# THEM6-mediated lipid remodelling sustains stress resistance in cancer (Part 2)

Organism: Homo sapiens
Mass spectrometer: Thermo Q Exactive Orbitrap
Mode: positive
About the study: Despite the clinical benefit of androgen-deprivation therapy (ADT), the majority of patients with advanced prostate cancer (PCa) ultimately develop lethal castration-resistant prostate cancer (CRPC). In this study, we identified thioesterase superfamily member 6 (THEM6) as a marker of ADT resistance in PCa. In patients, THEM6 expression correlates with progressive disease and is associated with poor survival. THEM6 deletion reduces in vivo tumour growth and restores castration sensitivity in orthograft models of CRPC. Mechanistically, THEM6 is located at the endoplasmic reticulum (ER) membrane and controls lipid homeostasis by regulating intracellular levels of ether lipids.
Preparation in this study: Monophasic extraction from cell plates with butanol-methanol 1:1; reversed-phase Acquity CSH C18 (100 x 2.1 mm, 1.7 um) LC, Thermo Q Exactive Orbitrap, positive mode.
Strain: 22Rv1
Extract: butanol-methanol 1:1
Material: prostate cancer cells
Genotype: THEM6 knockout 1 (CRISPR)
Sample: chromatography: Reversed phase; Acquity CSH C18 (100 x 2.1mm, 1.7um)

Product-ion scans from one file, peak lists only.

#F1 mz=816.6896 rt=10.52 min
184.0734;100%,
185.0769;3%

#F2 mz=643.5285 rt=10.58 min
643.5268;100%,
206.0111;3%,
596.7078;2%,
108.0939;2%,
59.0496;2%

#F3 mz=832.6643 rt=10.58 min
832.6639;100%,
184.0734;5%,
404.3842;4%,
362.7850;4%,
474.7328;4%,
593.0312;4%,
153.1553;3%,
89.9322;3%,
150.8736;3%,
141.9138;3%,
192.0757;3%

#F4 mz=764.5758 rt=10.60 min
102.1278;100%,
695.0087;4%,
358.2240;4%,
492.3336;4%,
69.0425;3%

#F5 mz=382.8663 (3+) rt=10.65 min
284.8891;100%,
164.9303;68%,
266.8784;45%,
262.9070;18%,
142.9481;8%,
244.8964;7%,
364.8566;5%,
346.8448;4%,
382.8651;4%,
91.3672;4%

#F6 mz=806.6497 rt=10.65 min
806.6484;100%,
184.0739;5%,
717.1572;4%,
715.7047;4%,
332.3495;4%,
113.9899;3%,
87.9069;3%

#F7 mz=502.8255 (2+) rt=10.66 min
386.8372;100%,
404.8480;79%,
284.8889;61%,
88.1122;31%,
164.9302;25%,
368.8261;19%,
306.8723;14%,
266.8783;12%,
312.9034;2%,
404.9017;2%,
152.4910;2%,
178.8632;2%,
173.5557;2%,
181.1050;2%,
100.6934;2%

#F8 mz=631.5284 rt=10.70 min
631.5250;100%,
263.2559;13%,
262.2528;10%,
264.2669;9%,
265.2762;7%,
379.0314;7%,
114.0106;6%,
51.0507;5%

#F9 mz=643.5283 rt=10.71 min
643.5263;100%,
561.2498;9%,
605.3612;8%,
53.0283;7%,
62.9451;6%

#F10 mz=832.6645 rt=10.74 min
832.6644;100%,
184.0736;23%,
177.0178;4%,
79.9775;4%,
83.9230;4%

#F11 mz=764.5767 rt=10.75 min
102.1279;100%,
729.3465;5%,
448.3559;4%,
676.6125;4%,
616.5116;4%,
612.9164;4%,
303.8585;4%,
90.9863;4%,
278.0064;4%,
62.8938;3%

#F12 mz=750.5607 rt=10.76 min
88.1122;100%

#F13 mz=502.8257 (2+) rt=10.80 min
386.8371;100%,
284.8890;66%,
404.8485;65%,
164.9303;29%,
368.8272;29%,
88.1122;26%,
266.8786;19%,
306.8705;11%,
386.7858;4%,
404.7988;3%,
382.8631;3%,
262.9069;2%,
217.4749;2%,
714.2642;2%,
668.9439;2%,
679.5463;2%

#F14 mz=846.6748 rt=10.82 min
184.0734;100%,
661.6188;4%,
827.6544;4%,
112.0602;3%

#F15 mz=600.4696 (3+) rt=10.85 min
404.8478;100%,
415.2527;33%,
386.8374;29%,
133.0860;24%,
177.1124;16%,
600.4703;5%,
1654.7980;4%,
368.8292;4%,
1412.0793;4%,
221.1371;4%,
284.8887;4%,
548.2723;3%,
330.0547;3%,
431.7963;3%,
164.2465;2%

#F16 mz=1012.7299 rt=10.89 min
1012.7299;100%,
703.5307;5%,
421.6640;3%,
215.1874;3%,
71.8885;3%

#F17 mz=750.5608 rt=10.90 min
88.1122;100%,
275.2349;2%

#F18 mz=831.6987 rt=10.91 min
184.0734;100%

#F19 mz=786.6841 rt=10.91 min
606.6184;100%,
184.0733;54%,
624.6272;25%,
284.2948;16%

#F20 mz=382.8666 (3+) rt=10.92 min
284.8889;100%,
164.9301;67%,
266.8782;43%,
262.9067;17%,
142.9481;9%,
244.8963;7%,
364.8527;6%,
346.8445;5%,
382.8645;3%

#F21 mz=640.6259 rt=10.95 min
622.6099;100%,
60.0446;52%,
282.2789;43%,
300.2877;40%,
283.2617;15%,
508.3354;14%,
212.0502;11%

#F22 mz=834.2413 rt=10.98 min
355.0706;100%,
184.0733;61%,
357.0698;42%,
356.0703;36%,
299.0615;34%,
239.0948;33%,
301.0602;13%,
73.0469;12%,
815.9648;11%,
281.0527;11%,
359.0276;10%,
286.0121;9%,
388.1168;9%,
102.0635;9%,
241.7378;9%,
201.9094;8%,
221.0846;8%,
104.8968;8%

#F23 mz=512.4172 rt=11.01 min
133.0857;100%,
327.2000;87%,
89.0599;77%,
177.1122;47%,
396.7936;20%,
283.2612;15%,
87.9130;8%,
133.0426;8%,
145.9268;7%,
59.9523;7%

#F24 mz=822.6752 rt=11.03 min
184.0736;100%,
822.6691;4%,
720.2203;3%,
392.2683;3%,
412.2290;3%,
312.2980;3%,
66.0494;2%,
270.0529;2%,
140.9458;2%

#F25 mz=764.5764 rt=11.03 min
102.1279;100%,
88.1122;18%,
167.8130;5%,
115.0554;4%

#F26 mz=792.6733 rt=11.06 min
493.3895;100%,
603.5302;9%,
88.1121;8%,
155.1080;7%,
588.2014;7%,
253.9135;7%,
151.0073;7%,
371.2063;7%,
124.9168;6%

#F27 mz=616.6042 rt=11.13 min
262.2531;100%,
420.8152;31%,
280.2642;11%,
250.2533;9%,
402.8050;7%,
315.6780;5%,
540.9561;5%,
246.1922;5%,
259.7153;5%

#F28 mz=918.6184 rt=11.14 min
831.5855;100%,
918.6185;10%,
109.8851;5%,
184.0745;5%,
258.7745;5%,
66.0658;4%

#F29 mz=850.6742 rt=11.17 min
850.6757;100%,
180.8799;2%,
314.1574;2%,
746.8969;2%,
540.2518;2%,
270.9477;2%,
91.0743;2%

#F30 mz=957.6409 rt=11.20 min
778.6099;100%,
837.6818;85%,
654.6160;63%,
655.6198;5%,
563.1364;5%,
814.9359;5%,
747.0787;5%,
547.3085;5%,
461.3063;5%,
240.0995;4%,
359.7635;4%,
261.2954;4%,
73.0288;4%

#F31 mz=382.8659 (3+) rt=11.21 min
284.8890;100%,
164.9302;68%,
266.8785;45%,
262.9074;17%,
142.9487;7%,
364.8552;7%,
244.8969;7%,
91.3747;6%,
346.8443;4%

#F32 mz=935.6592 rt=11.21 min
778.6124;100%,
654.6152;68%,
837.6760;64%,
540.3524;15%,
816.8036;14%,
469.9348;13%,
446.7576;12%,
145.9632;12%,
144.0920;11%,
470.2422;11%,
71.9769;11%,
135.1470;10%,
85.8993;10%,
138.0123;9%

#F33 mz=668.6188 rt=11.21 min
668.6191;100%,
387.1093;62%,
448.4403;62%,
284.3369;61%

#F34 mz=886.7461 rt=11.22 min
560.7774;100%,
523.0284;93%,
700.5165;89%,
528.2595;88%,
187.9962;88%,
196.2516;86%,
553.5587;85%,
180.1564;85%,
303.2256;83%,
83.0447;75%,
84.1149;74%,
68.0567;66%

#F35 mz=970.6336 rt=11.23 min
850.6747;100%,
666.9893;6%,
458.1553;6%,
754.6893;6%,
450.7359;5%,
90.0084;5%

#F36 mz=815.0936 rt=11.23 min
184.0733;100%,
86.0964;2%

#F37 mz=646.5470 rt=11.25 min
646.5472;100%,
441.2926;9%,
542.6160;5%,
640.1118;5%,
77.8702;5%,
567.8311;5%,
385.0670;5%,
73.8905;4%,
57.0076;3%

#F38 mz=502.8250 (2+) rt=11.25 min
386.8373;100%,
404.8484;77%,
284.8888;62%,
88.1121;44%,
164.9302;25%,
266.8773;22%,
368.8278;22%,
306.8717;12%,
404.7986;4%,
382.8650;3%,
233.8167;3%,
390.0489;3%,
185.4734;3%,
128.9560;3%,
528.5255;2%,
253.4404;2%,
206.7378;2%,
264.2676;2%,
174.9058;2%,
71.8640;2%,
76.4365;2%

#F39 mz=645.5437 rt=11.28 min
645.5433;100%,
89.0600;5%,
133.0859;4%,
335.0988;3%,
76.9156;3%,
425.8850;2%,
140.1272;2%,
69.9746;2%,
68.9377;2%

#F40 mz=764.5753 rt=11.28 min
102.1279;100%,
487.3293;6%,
496.6693;5%,
760.4964;5%,
541.6111;5%,
439.7247;5%,
689.5203;4%,
253.2851;4%,
332.3140;4%,
109.0834;4%,
71.9327;4%

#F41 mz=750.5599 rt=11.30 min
88.1122;100%,
102.1283;2%

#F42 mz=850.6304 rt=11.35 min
164.0092;100%,
850.6381;58%,
709.6054;49%,
807.5856;25%,
120.9663;24%,
687.6304;19%,
540.6723;14%,
511.4236;13%,
334.7249;12%,
103.0260;11%,
215.9990;10%,
67.9124;9%

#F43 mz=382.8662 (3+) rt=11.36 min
284.8890;100%,
164.9302;64%,
266.8785;41%,
262.9068;18%,
142.9482;8%,
364.8553;6%,
244.8960;5%,
346.8456;4%,
382.8653;2%

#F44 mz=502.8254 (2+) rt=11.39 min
386.8374;100%,
404.8485;76%,
284.8888;62%,
88.1121;26%,
368.8265;26%,
164.9302;26%,
266.8778;20%,
306.8715;13%,
382.8646;3%,
404.8981;3%,
262.9081;2%,
264.2690;2%,
754.0789;2%

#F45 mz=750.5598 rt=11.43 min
88.1122;100%,
709.3766;3%

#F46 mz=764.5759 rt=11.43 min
102.1277;100%,
108.9269;6%,
472.2769;6%,
585.5840;6%,
88.1120;5%,
57.0226;5%,
151.9713;4%,
113.0480;4%,
83.0094;4%,
129.0675;4%

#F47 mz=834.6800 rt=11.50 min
834.6865;100%,
179.0296;14%,
813.2123;13%,
742.0863;12%

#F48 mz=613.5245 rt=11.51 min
143.0164;100%,
89.0058;30%,
55.0182;19%,
87.9145;9%,
252.2888;8%,
162.8339;7%,
127.8648;7%

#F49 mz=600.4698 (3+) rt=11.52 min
404.8476;100%,
415.2535;36%,
386.8377;29%,
133.0862;20%,
177.1123;6%,
600.4713;6%,
284.8899;6%,
502.8277;5%,
371.2248;4%,
1254.3439;4%,
382.8670;3%,
1384.1709;3%,
327.2008;3%,
307.4881;2%,
193.9609;2%,
307.8348;2%,
246.6314;2%,
164.9303;2%,
308.9580;2%,
166.6753;2%,
158.2181;2%,
243.7489;2%

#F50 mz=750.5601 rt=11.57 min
88.1122;100%

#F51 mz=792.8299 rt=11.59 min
88.1122;100%,
705.7233;14%,
477.4396;6%,
164.8937;6%,
142.9489;5%

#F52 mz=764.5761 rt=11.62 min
102.1278;100%,
59.0494;5%,
137.9171;4%,
174.1008;4%,
171.0251;4%

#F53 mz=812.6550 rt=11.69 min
339.2893;100%,
474.3688;25%,
367.3205;5%,
95.0862;5%,
755.9966;5%,
257.0692;4%,
446.0451;4%,
339.1690;4%,
115.0582;4%

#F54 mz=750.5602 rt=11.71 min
88.1122;100%,
254.2311;2%

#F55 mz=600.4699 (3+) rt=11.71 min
404.8476;100%,
415.2526;36%,
386.8374;22%,
133.0860;22%,
600.4733;9%,
177.1123;6%,
284.8888;4%,
502.8252;3%,
401.4377;3%,
294.6629;2%,
144.2554;2%

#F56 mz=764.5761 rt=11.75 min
102.1279;100%,
527.6194;5%,
351.1150;5%,
381.0420;5%,
143.9248;5%,
367.8571;5%

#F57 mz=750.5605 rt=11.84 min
88.1122;100%

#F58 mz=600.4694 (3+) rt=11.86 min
404.8476;100%,
415.2541;39%,
386.8379;24%,
133.0861;21%,
600.4693;12%,
177.1121;11%,
284.8888;9%,
1696.0465;3%,
1076.1626;3%,
502.8223;3%,
368.8292;3%,
395.9465;2%,
387.9554;2%,
249.6580;2%,
289.4520;2%,
174.4630;2%

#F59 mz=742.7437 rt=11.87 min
528.7797;100%,
546.7870;82%,
510.7689;40%,
408.8174;13%,
665.5861;12%,
658.7833;11%,
83.0499;10%,
232.8361;10%,
350.0375;10%,
451.5415;10%,
142.9489;10%,
59.0495;8%,
54.9251;8%

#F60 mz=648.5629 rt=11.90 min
648.5619;100%,
505.4031;5%,
83.9475;5%,
113.1257;4%
